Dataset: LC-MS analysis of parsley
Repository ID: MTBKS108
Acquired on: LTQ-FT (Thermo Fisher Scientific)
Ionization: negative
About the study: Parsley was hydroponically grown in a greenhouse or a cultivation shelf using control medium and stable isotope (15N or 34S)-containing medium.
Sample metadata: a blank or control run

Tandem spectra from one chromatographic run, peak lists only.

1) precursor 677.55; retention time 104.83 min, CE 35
> 25 %	659.72 / 633.64 / 631.70 / 615.70 / 612.90 / 593.15
5–25 %	658.72 / 641.76 / 632.87 / 617.46

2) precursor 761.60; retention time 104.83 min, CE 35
> 25 %	761.45 / 743.74 / 717.63
5–25 %	745.50 / 744.48 / 743.06 / 715.64 / 703.71 / 699.71 / 507.35

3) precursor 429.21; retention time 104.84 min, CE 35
> 25 %	411.19
5–25 %	414.31 / 396.32 / 393.31 / 176.00 / 161.90 / 160.93 / 158.94 / 143.98
≤ 5 %	177.04

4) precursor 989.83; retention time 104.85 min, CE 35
> 25 %	975.33 / 970.82 / 947.04 / 945.62 / 746.78 / 700.56 / 366.17
5–25 %	910.39

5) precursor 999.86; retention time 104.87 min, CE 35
> 25 %	999.88 / 982.47 / 981.57 / 939.67 / 904.83 / 829.11 / 745.30 / 735.91 / 729.48 / 543.68

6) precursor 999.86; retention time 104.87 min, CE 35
> 25 %	990.79 / 984.50 / 982.81 / 979.98 / 958.71 / 932.91 / 929.98 / 928.83 / 917.51 / 791.05

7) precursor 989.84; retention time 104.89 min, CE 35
> 25 %	974.61 / 972.57 / 928.96 / 815.95 / 810.31 / 728.95 / 697.87 / 660.49
5–25 %	973.88 / 395.71

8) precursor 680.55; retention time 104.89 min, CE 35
> 25 %	662.70 / 661.68 / 636.63 / 620.67
5–25 %	660.99 / 643.64 / 635.55 / 622.60 / 617.63 / 280.93

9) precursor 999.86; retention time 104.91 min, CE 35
> 25 %	999.83 / 981.45 / 955.97
5–25 %	967.94 / 911.91 / 899.71 / 819.51 / 781.67 / 774.09 / 461.61

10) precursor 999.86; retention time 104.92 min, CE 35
> 25 %	994.59 / 983.54 / 982.64 / 955.02 / 954.20 / 761.67 / 723.00 / 383.51 / 371.96
5–25 %	992.77

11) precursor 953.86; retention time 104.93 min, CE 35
> 25 %	937.78 / 699.60

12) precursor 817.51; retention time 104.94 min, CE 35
> 25 %	561.29 / 537.36
5–25 %	799.70 / 773.61 / 538.32
≤ 5 %	798.74 / 757.81 / 755.79 / 562.40 / 279.27
